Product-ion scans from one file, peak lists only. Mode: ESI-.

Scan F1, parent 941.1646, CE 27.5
569.0370(100),151.0030(81),178.9981(80),527.0261(47),393.0255(34),365.0312(25),107.0129(25),351.0150(22),897.1721(18),570.0419(17),298.0122(17),751.1154(16),389.0302(16),169.0139(15),193.0138(13),733.1050(12),259.0248(12),571.0505(11),923.1476(11),433.0197(11),759.0844(11),689.1115(10)

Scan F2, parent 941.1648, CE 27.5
941.1642(100),178.9982(71),151.0030(65),107.0130(19),169.0137(14),299.0195(14),298.0117(13),283.0258(11),152.0109(11),193.0141(9),227.0348(8),272.0328(7),259.0249(7),327.0142(7),243.0307(6),779.1207(6),83.0128(6),795.1052(5),433.0205(5),325.0354(5),124.0157(5),271.0253(5)

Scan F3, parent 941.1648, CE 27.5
569.0370(100),527.0264(45),393.0258(29),151.0031(25),897.1744(24),751.1158(24),178.9981(23),365.0306(20),351.0149(20),570.0413(15),571.0516(14),107.0129(10),689.1168(10),389.0313(9),335.0198(7),363.0144(7),169.0139(6),733.1052(6),349.0362(6),391.0074(6),525.0473(6),541.0425(6)

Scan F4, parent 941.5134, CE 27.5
223.1338(100),277.2177(84),397.1358(61),71.0126(26),101.0234(19),89.0233(18),379.1252(13),603.2668(13),195.1387(12),205.1232(11),113.0235(11),415.1466(11),621.2766(10),125.0236(8),881.4898(8),235.0823(7),675.3614(7),85.0284(6),278.2211(6),87.0076(5),179.0560(5),224.1371(5)

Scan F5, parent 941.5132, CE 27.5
223.1339(100),277.2177(60),397.1358(44),71.0127(21),603.2666(16),621.2775(16),89.0233(14),101.0234(14),195.1389(11),379.1251(10),205.1232(10),113.0235(9),415.1460(8),125.0236(6),881.4930(6),85.0285(5),278.2214(5),179.0557(5),224.1369(5),235.0827(5),161.0448(5),87.0077(4)

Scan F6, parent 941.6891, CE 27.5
471.3485(100),472.3524(11)

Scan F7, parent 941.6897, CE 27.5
471.3486(100),472.3523(11)

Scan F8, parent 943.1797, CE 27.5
479.0836(100),463.0889(79),316.0227(56),332.0178(54),287.0202(24),271.0252(24),333.0247(16),317.0294(13),139.0029(12),165.9902(11),178.9981(9),480.0876(8),315.0151(7),110.0000(7),464.0922(7),151.0030(7),166.9980(5),259.0247(5),270.0175(5),242.0221(4),214.0268(4)

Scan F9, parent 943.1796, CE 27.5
479.0838(100),316.0229(44),463.0892(35),271.0253(29),300.0280(25),317.0302(22),299.0202(14),287.0203(12),301.0353(12),480.0868(8),255.0303(7),165.9901(6),151.0030(5),139.0029(5),178.9981(5),243.0298(5)

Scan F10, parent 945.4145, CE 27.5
125.0236(100),927.4039(93),137.0237(87),945.4142(75),165.0188(56),271.1342(39),209.1180(39),167.0345(33),146.0367(32),313.1452(28),164.0108(24),777.3693(21),928.4099(19),83.0127(18),419.1871(17),179.0347(16),325.1452(16),289.1450(14),883.4128(14),109.0285(14),174.0317(14),188.0475(13)

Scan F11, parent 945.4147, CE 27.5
125.0236(100),945.4131(91),927.4035(89),137.0237(87),165.0188(61),271.1344(39),146.0369(29),209.1183(28),167.0343(26),313.1449(23),109.0287(21),777.3688(19),164.0109(19),928.4081(18),83.0127(18),174.0322(17),177.0192(16),325.1452(16),179.0349(16),289.1445(15),789.3732(15),188.0474(14)

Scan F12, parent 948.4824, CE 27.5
209.1181(100),210.1214(43),277.2167(36),397.1360(32),278.2209(28),471.3497(27),71.0128(24),398.1371(23),792.5597(22),211.1234(20),481.2651(19),237.8077(18),228.1320(17),96.9591(16),599.9797(15),446.9945(14),161.0456(14)

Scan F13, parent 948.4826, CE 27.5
209.1183(100),277.2178(45),210.1218(41),471.3478(35),278.2218(21),397.1348(21),96.9591(20),125.0236(19),398.1433(16),379.1260(15),399.1364(15),89.0233(14),101.0235(14),472.3493(13),592.9073(13),211.1225(13),700.5382(12),708.5739(12),454.3799(11),467.1813(11),141.0268(11),169.9048(10)

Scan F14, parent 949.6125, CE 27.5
295.2283(100),397.1357(65),255.2333(35),415.1465(18),195.1388(15),277.2177(14),71.0127(14),89.0234(12),101.0235(11),653.3761(8),296.2318(6),113.0236(6),125.0237(5),235.0823(5)

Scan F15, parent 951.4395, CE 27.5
431.0990(100),285.0407(53),284.0331(49),255.0301(36),227.0349(23),432.1027(10),229.0506(5),519.3345(5),256.0363(4)

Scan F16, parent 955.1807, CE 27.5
178.9982(100),627.0428(93),151.0030(77),791.1115(58),107.0129(29),443.0052(23),169.0138(21),731.0909(21),749.0982(19),759.0839(19),377.0317(17),83.0126(16),417.0252(16),595.0201(16),551.0275(14),96.9589(14),433.0198(13),569.0370(12),809.1244(12),405.0262(12),389.0312(12),777.0881(11)

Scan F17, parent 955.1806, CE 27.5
178.9982(100),151.0030(80),627.0425(72),791.1112(45),107.0130(38),169.0139(20),777.0992(18),443.0051(15),749.0969(13),759.0831(12),809.1211(12),377.0323(12),595.0179(12),569.0391(11),281.0099(11),83.0126(11),193.0136(11),405.0236(10),955.1757(10),628.0450(10),271.0250(9),415.0092(9)

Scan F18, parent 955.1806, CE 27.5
178.9982(100),151.0031(86),627.0429(70),791.1115(50),731.0898(38),749.1017(36),107.0129(29),377.0314(26),169.0137(22),443.0049(20),569.0371(17),759.0852(15),777.0970(15),595.0165(14),551.0280(14),433.0210(13),389.0318(13),83.0126(13),417.0270(11),405.0268(11),349.0366(10),585.0325(10)

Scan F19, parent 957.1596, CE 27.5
569.0369(100),151.0031(44),178.9982(41),527.0260(34),393.0255(25),107.0129(16),351.0154(15),913.1670(15),365.0308(14),767.1156(13),389.0305(12),570.0418(11),749.0998(10),169.0141(10),705.1121(10),571.0549(9),194.9934(9),335.0201(8),363.0159(8),259.0250(8),309.0047(8),311.0199(7)

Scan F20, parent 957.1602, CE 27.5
569.0372(100),151.0031(40),178.9982(38),527.0263(33),393.0261(26),351.0157(19),767.1117(19),957.1582(16),913.1650(15),365.0319(14),107.0129(14),570.0406(12),389.0305(11),571.0531(10),169.0137(9),705.1088(8),541.0428(8),391.0101(7),749.0961(7),363.0154(7),193.0142(6),335.0196(6)

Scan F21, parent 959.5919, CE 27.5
649.3759(100),145.0288(83),117.0337(22),650.3793(15),119.0494(8),309.2078(4)

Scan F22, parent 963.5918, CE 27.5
327.2183(100),397.1358(55),255.2333(34),171.1022(22),71.0127(16),415.1465(16),89.0234(14),101.0235(12),85.0284(9),211.1338(8),653.3754(8),707.3506(8),309.2079(8),113.0236(6),229.1443(6),328.2216(6),125.0236(5),235.0824(5)

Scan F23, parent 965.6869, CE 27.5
471.3487(100),965.6870(93),472.3523(12)

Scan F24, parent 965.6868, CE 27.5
471.3488(100),965.6869(93),472.3522(13)

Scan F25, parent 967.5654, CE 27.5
293.2128(100),397.1356(16),415.1465(10),195.1388(8),71.0127(7),294.2160(6),89.0233(5),223.1339(5),101.0234(5),275.2021(5)

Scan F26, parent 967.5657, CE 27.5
309.2077(100),197.1181(51),277.2178(50),397.1358(48),291.1973(21),71.0127(21),415.1465(18),89.0233(17),101.0235(15),111.0807(11),113.0235(9),211.1336(7),235.0825(7),125.0238(7),310.2112(6),179.0556(6),87.0076(5),119.0340(5),85.0284(4)

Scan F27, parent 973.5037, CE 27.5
309.2078(100),223.1340(76),197.1181(50),397.1356(48),291.1973(23),71.0127(21),89.0234(18),415.1466(15),101.0236(14),621.2761(14),707.3489(11),195.1392(9),913.4825(9),111.0803(9),113.0236(9),603.2632(9),205.1233(8),211.1332(7),125.0238(7),689.3400(7),235.0823(6),379.1260(6)

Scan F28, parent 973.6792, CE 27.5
487.3437(100),469.3330(46),488.3472(11),470.3367(5)

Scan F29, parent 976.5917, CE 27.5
481.2582(100),245.0435(54),152.9953(41),78.9579(31),253.2176(21),171.0060(13),482.2615(10)

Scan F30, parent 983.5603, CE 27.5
96.9591(100),293.2128(81),309.2076(57),397.1357(27),197.1181(23),415.1465(16),291.1972(13),71.0127(11),89.0233(9),101.0235(8),195.1387(7),294.2156(5),111.0808(5),113.0236(5),223.1337(5),310.2112(4)

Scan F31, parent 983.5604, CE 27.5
293.2130(100),291.1973(82),397.1356(31),71.0127(18),89.0234(17),101.0235(13),415.1467(13),195.1388(11),113.0236(8),294.2162(8),111.0807(7),292.2005(6),179.0557(5),275.2021(5),125.0236(5),223.1336(5),119.0344(5),85.0286(4),235.0823(4),87.0076(4)

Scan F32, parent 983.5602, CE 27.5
293.2130(100),309.2078(94),197.1181(49),397.1358(33),96.9592(28),415.1465(24),291.1972(16),71.0127(15),89.0234(14),101.0235(12),111.0807(10),211.1337(8),195.1387(8),310.2113(7),294.2162(6),113.0236(6),707.3502(5),275.2021(5),125.0237(5),179.0562(5),223.1341(5),689.3362(4)

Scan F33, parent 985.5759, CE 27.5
309.2076(100),291.1972(22),397.1357(12),277.2178(7),310.2112(6),415.1459(5)

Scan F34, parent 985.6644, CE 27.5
471.3488(100),472.3521(10)

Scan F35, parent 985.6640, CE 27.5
471.3494(100),472.3534(11)

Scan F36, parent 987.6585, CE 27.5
471.3123(100),437.3066(48),503.3387(35),483.3126(30),472.3159(11),485.3284(6),481.2964(5),438.3098(5),469.2973(5),484.3152(4)

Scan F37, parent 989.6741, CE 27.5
501.3232(100),487.3440(81),502.3266(12),469.3332(11),453.3019(10),488.3474(9),483.3126(6)

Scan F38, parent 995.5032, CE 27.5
977.4924(100),995.5031(88),125.0237(84),137.0237(80),165.0189(47),271.1345(37),167.0346(28),146.0367(28),827.4606(22),978.4958(21),313.1449(20),164.0112(19),179.0345(18),933.5018(18),83.0128(17),419.1873(16),277.2179(14),174.0316(13),325.1454(13),839.4608(12),857.4701(12),289.1454(12)

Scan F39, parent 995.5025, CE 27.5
977.4923(100),125.0237(85),995.5040(85),137.0237(73),165.0189(42),271.1344(34),146.0367(27),167.0346(26),277.2175(21),978.4950(20),313.1452(20),83.0128(18),419.1872(17),827.4596(17),164.0109(17),933.4967(15),179.0345(15),839.4633(13),325.1447(13),174.0318(12),109.0285(11),159.0447(10)

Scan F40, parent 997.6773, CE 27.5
487.3438(100),997.6769(85),488.3469(14)

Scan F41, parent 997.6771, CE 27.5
487.3437(100),997.6766(94),488.3471(13)

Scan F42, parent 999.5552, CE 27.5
309.2077(100),197.1181(46),397.1358(20),291.1973(19),415.1467(14),111.0807(10),71.0127(9),89.0234(8),211.1337(7),101.0235(7),310.2115(6),707.3520(5),169.1229(5)

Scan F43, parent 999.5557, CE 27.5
309.2076(100),197.1180(49),397.1358(22),291.1971(19),415.1464(14),71.0127(10),111.0806(9),89.0233(8),101.0234(7),310.2109(7),211.1337(6),707.3500(6),169.1229(5),113.0235(5)

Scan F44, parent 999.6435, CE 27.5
485.3281(100),455.3174(36),486.3315(10)
